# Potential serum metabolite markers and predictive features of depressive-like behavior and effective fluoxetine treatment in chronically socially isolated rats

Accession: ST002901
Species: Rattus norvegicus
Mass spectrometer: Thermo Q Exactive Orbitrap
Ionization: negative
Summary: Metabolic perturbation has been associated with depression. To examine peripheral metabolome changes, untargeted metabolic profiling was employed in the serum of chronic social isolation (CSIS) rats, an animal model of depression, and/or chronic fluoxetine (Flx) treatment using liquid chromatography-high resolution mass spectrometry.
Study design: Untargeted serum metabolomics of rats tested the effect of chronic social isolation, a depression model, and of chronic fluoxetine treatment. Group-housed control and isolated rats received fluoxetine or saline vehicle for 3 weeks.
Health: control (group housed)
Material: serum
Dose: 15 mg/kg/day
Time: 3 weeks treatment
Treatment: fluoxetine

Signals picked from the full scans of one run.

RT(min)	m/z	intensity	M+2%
24.61	77.0157	1.2e4	-
24.61	128.0542	1.0e4	-
24.61	178.8161	8.6e3	-
24.66	116.9085	2.3e5	-
24.71	89.0472	5.7e4	-
24.77	132.0760	8.7e3	-
24.82	86.0002	1.5e5	-
24.88	161.8435	1.7e4	-
24.88	100.9545	8.9e3	-
24.93	73.9707	7.5e4	-
24.93	89.0342	3.0e4	-
24.93	89.0420	1.4e4	-
24.93	186.0464	9.2e3	-
24.99	91.0293	2.0e5	-
24.99	189.9323	1.1e5	-
24.99	145.0518	3.5e4	-
24.99	278.9808	8.5e3	-
25.04	126.8823	6.3e4	-
25.04	145.9428	4.1e4	-
25.04	101.9529	1.1e4	-
25.10	75.0090	3.2e5	-
25.10	89.0028	5.5e4	-
25.10	148.9922	8.8e3	-
25.10	174.8657	8.1e3	-
25.21	91.0294	1.8e5	-
25.21	77.0156	1.0e4	-
25.32	129.0571	2.5e5	-
25.32	164.8370	2.5e5	-
25.32	118.9054	1.6e5	-
25.32	89.0018	3.4e4	-
25.32	128.0462	1.9e4	-
25.38	190.9326	1.5e4	-
25.43	89.0072	9.7e3	-
25.43	180.9246	8.1e3	-
25.49	229.9526	1.1e4	-
25.49	224.9092	8.2e3	-
25.71	61.9883	5.2e5	-
25.76	116.9085	1.8e5	-
25.76	89.0030	4.7e4	-
25.76	145.0518	3.6e4	-
25.87	61.9882	5.5e5	-
25.87	128.0366	1.1e5	-
25.87	66.0097	6.9e4	-
25.87	89.0167	2.4e4	-
25.87	77.0156	1.1e4	-
25.99	172.9586	1.2e4	-
25.99	89.0084	1.1e4	-
26.04	91.0293	1.7e5	-
26.04	186.9547	8.5e3	-
26.10	89.0474	5.1e4	-
26.10	162.8461	1.1e4	-
26.10	158.0161	8.7e3	-
26.15	146.9398	2.4e5	-
26.15	120.9025	5.3e4	-
26.15	185.8461	4.1e4	-
26.21	75.0090	2.8e5	-
26.21	129.0570	2.4e5	-
26.21	89.0020	3.9e4	-
26.21	89.0341	3.1e4	-
26.21	187.8430	9.6e3	-
26.32	129.0206	2.0e4	-
26.32	123.9032	8.8e3	-
26.37	75.0089	2.7e5	-
26.37	156.0677	1.1e4	-
26.37	212.8647	8.2e3	-
26.43	183.8490	6.9e4	-
26.43	210.8678	2.5e4	-
26.43	170.9452	8.2e3	-
26.48	61.9882	5.1e5	-
26.48	83.0255	8.6e4	-
26.48	77.0156	1.1e4	-
26.48	282.9576	8.0e3	-
26.54	160.8498	1.2e4	-
26.59	269.0253	1.0e4	-
26.65	292.9866	1.2e4	-
26.71	162.8329	1.6e4	-
26.76	66.0097	7.5e4	-
26.76	161.8435	5.6e4	-
26.76	165.8374	1.9e4	-
26.76	160.8358	1.4e4	-
26.82	158.8477	1.5e5	-
26.82	128.0366	8.6e4	-
26.82	129.0206	1.7e4	-
26.82	208.9350	1.0e4	-
26.87	61.9882	5.2e5	-
26.87	86.0002	2.4e5	-
26.87	160.8800	8.6e3	-
26.93	148.9810	1.7e4	-
26.99	166.8340	6.6e4	-
26.99	137.0255	4.3e4	-
26.99	162.8472	2.0e4	-
26.99	160.8502	1.6e4	-
26.99	77.0156	1.0e4	-
26.99	187.8703	8.1e3	-
27.04	61.9882	5.1e5	-
27.04	190.8593	2.0e4	-
27.04	171.9478	1.7e4	-
27.04	165.9068	1.5e4	-
27.10	89.0333	2.0e4	-
27.15	159.8796	2.7e5	-
27.15	161.8767	1.6e5	-
27.15	216.8771	5.2e4	-
27.21	86.0001	2.2e5	-
27.21	66.0097	7.9e4	-
27.32	103.0411	2.5e5	-
27.32	188.8622	3.4e4	-
27.37	86.0002	2.3e5	-
27.37	89.0350	2.5e4	-
27.37	183.8987	1.2e4	-
27.43	132.8690	2.1e5	-
27.43	96.0099	6.3e4	-
27.43	89.0473	4.4e4	-
27.43	186.8983	2.1e4	-
27.43	212.8852	1.3e4	-
27.43	112.9911	8.0e3	-
27.49	185.8663	7.5e4	-
27.49	73.9707	5.3e4	-
27.49	137.0256	3.7e4	-
27.49	163.9092	3.1e4	-
27.49	163.8738	2.5e4	-
27.49	207.8372	1.8e4	-
27.49	157.8842	1.8e4	-
27.49	315.8331	1.5e4	-
27.49	162.8331	1.4e4	-
27.54	75.0090	2.4e5	-
27.54	66.0097	8.5e4	-
27.54	89.0027	4.7e4	-
27.54	139.8739	2.4e4	-
27.54	317.8299	1.2e4	-
27.54	139.9044	8.6e3	-
27.60	141.8691	3.5e5	59
27.60	116.9084	1.4e5	-
27.60	191.8558	1.2e5	-
27.60	116.9299	1.0e5	-
27.60	146.9841	5.1e4	-
27.60	221.8428	4.5e4	-
27.60	145.8633	3.2e4	-
27.65	126.9374	2.8e5	-
27.65	89.0341	2.9e4	-
27.65	135.0310	2.0e4	-
27.71	214.8806	1.7e5	-
27.71	89.0473	4.4e4	-
27.71	162.8345	9.7e3	-
27.77	61.9883	4.6e5	-
27.77	122.8955	7.5e4	-
27.77	241.8992	1.7e4	-
27.77	168.8879	1.7e4	-
27.77	160.8363	1.0e4	-
27.82	223.8398	8.5e3	-
27.88	75.0089	2.3e5	-
27.88	73.9707	5.5e4	-
27.88	138.0320	3.5e4	-
27.88	69.0094	1.6e4	-
27.93	116.9084	1.3e5	-
27.93	83.0255	9.8e4	-
27.93	127.8715	3.0e4	-
27.93	205.8402	1.6e4	-
27.99	92.0351	5.2e5	-
27.99	219.8458	7.4e4	-
27.99	125.8744	4.8e4	-
27.99	124.8924	2.3e4	-
28.04	258.8188	2.8e4	-
28.04	323.7355	1.2e4	-
28.10	89.0279	1.2e5	-
28.21	61.9883	4.9e5	-
28.21	89.0157	2.6e4	-
28.21	160.8359	8.1e3	-
28.27	255.8223	4.3e5	-
28.27	116.9084	1.4e5	-
28.33	257.8193	4.1e5	-
28.33	129.0570	1.5e5	-
28.33	259.8160	1.4e5	-
28.33	66.0097	1.1e5	-
28.33	83.0255	8.6e4	-
28.33	89.0474	3.2e4	-
28.33	89.0029	2.9e4	-
28.33	256.8220	2.7e4	-
28.33	253.8269	2.5e4	-
28.33	261.8130	1.8e4	-
28.33	260.8157	8.7e3	-
28.33	226.8243	8.3e3	-
28.38	145.0518	3.3e4	-
28.49	89.0021	3.0e4	-
28.55	243.8993	3.1e4	-
28.55	222.8302	1.9e4	-
28.55	224.8274	1.9e4	-
28.61	245.8947	1.4e4	-
28.61	218.8768	1.1e4	-
28.61	186.8649	9.2e3	-
28.66	83.0255	8.6e4	-
28.72	137.0256	2.6e4	-
28.78	86.0001	2.9e5	-
28.78	75.0090	1.8e5	-
28.78	201.8027	1.2e5	-
28.78	178.8813	1.1e5	-
28.78	71.0139	6.5e4	-
28.78	193.8161	5.5e4	-
28.78	120.9025	5.4e4	-
28.78	180.8797	4.2e4	-
28.78	138.0320	3.8e4	-
28.78	186.9152	2.1e4	-
28.78	89.0481	2.0e4	-
28.78	137.9063	1.4e4	-
28.78	215.8865	1.2e4	-
28.78	90.0105	1.2e4	-
28.78	325.7322	1.0e4	-
28.78	188.9134	8.4e3	-
28.78	240.9790	8.2e3	-
28.83	159.8461	1.2e4	-
28.95	132.8691	1.3e5	-
28.95	200.8062	1.3e4	-
29.00	87.0095	4.4e5	-
29.00	86.0001	2.6e5	-
29.00	213.8898	2.1e4	-
29.00	89.0344	1.6e4	-
29.00	203.7995	1.1e4	-
29.12	75.0091	1.4e5	-
29.12	89.0225	1.0e5	-
29.12	89.0347	1.3e4	-
29.17	216.8811	1.1e4	-
29.29	89.0155	1.6e4	-
29.40	121.9453	6.1e4	-
29.51	89.0346	1.2e4	-
29.51	164.8401	9.3e3	-
29.57	145.0517	3.4e4	-
29.63	92.9287	1.2e5	-
29.63	120.9025	4.6e4	-
29.68	75.0090	1.2e5	-
29.68	83.0255	9.7e4	-
29.68	115.9220	5.0e4	-
29.74	91.0043	5.6e5	-
29.74	86.0001	2.5e5	-
29.80	89.0028	2.1e4	-
29.92	92.9287	1.5e5	-
29.92	134.8959	9.4e4	-
29.92	121.9454	7.6e4	-
29.92	89.0473	2.3e4	-
29.92	162.8430	1.1e4	-
29.97	116.9299	1.3e5	-
29.97	66.0097	9.4e4	-
29.97	132.8691	9.3e4	-
29.97	178.8813	6.1e4	-
29.97	138.0320	3.6e4	-
29.97	73.9707	3.1e4	-
29.97	152.8847	1.0e4	-
29.97	89.0350	9.8e3	-
30.03	75.0090	1.1e5	-
30.32	89.0020	1.1e4	-
30.38	132.8691	1.1e5	-
30.38	103.0411	7.9e4	-
30.38	89.0476	1.8e4	-
30.44	94.9259	1.1e5	-
30.44	83.0255	1.0e5	-
30.44	121.9454	9.1e4	-
30.50	90.0284	3.1e5	-
30.50	138.0320	3.7e4	-
30.56	86.0002	2.7e5	-
30.56	134.8960	1.1e5	-
30.62	75.0090	1.0e5	-
30.68	150.8877	1.1e4	-
30.74	92.9288	1.7e5	-
30.79	83.0256	1.0e5	-
30.79	120.9025	5.1e4	-
30.85	90.0284	3.0e5	-
30.85	87.0094	2.9e5	-
30.85	137.0257	2.0e4	-
30.91	115.9220	9.5e4	-
30.91	89.0335	8.5e3	-
30.97	86.0002	2.7e5	-
30.97	83.0255	1.0e5	-
30.97	138.0320	3.2e4	-
31.03	91.0043	3.4e5	-
31.09	121.9454	7.8e4	-
31.14	134.8961	1.2e5	-
31.20	135.9721	4.0e4	-
31.20	138.0320	3.9e4	-
31.26	87.0094	2.9e5	-
31.32	94.9259	1.0e5	-
31.44	89.0470	1.5e4	-
31.56	96.0099	6.5e4	-
31.56	137.0257	1.5e4	-
31.62	91.0043	4.5e5	-
31.62	87.0094	2.7e5	-
31.62	92.0351	2.1e5	-
31.62	134.8959	1.4e5	-
31.68	86.0002	2.9e5	-
31.68	66.0097	9.6e4	-
31.68	75.0089	9.5e4	-
31.68	73.9708	3.2e4	-
31.68	89.0346	1.1e4	-
31.74	96.0099	5.8e4	-
31.98	144.9246	5.6e4	-
32.09	90.0283	2.5e5	-
32.21	92.0351	2.1e5	-
32.21	92.9287	1.4e5	-
32.27	96.0099	6.8e4	-
32.27	120.9025	5.7e4	-
32.27	138.0320	4.1e4	-
32.33	87.0094	3.0e5	-
32.33	75.0089	1.1e5	-
32.33	89.0279	6.8e4	-
32.33	144.9245	6.4e4	-
32.39	103.0411	7.5e4	-
32.45	89.0346	1.3e4	-
32.50	96.0099	5.7e4	-
32.50	137.0257	1.7e4	-
32.56	134.8962	1.2e5	-
32.74	103.0411	6.1e4	-
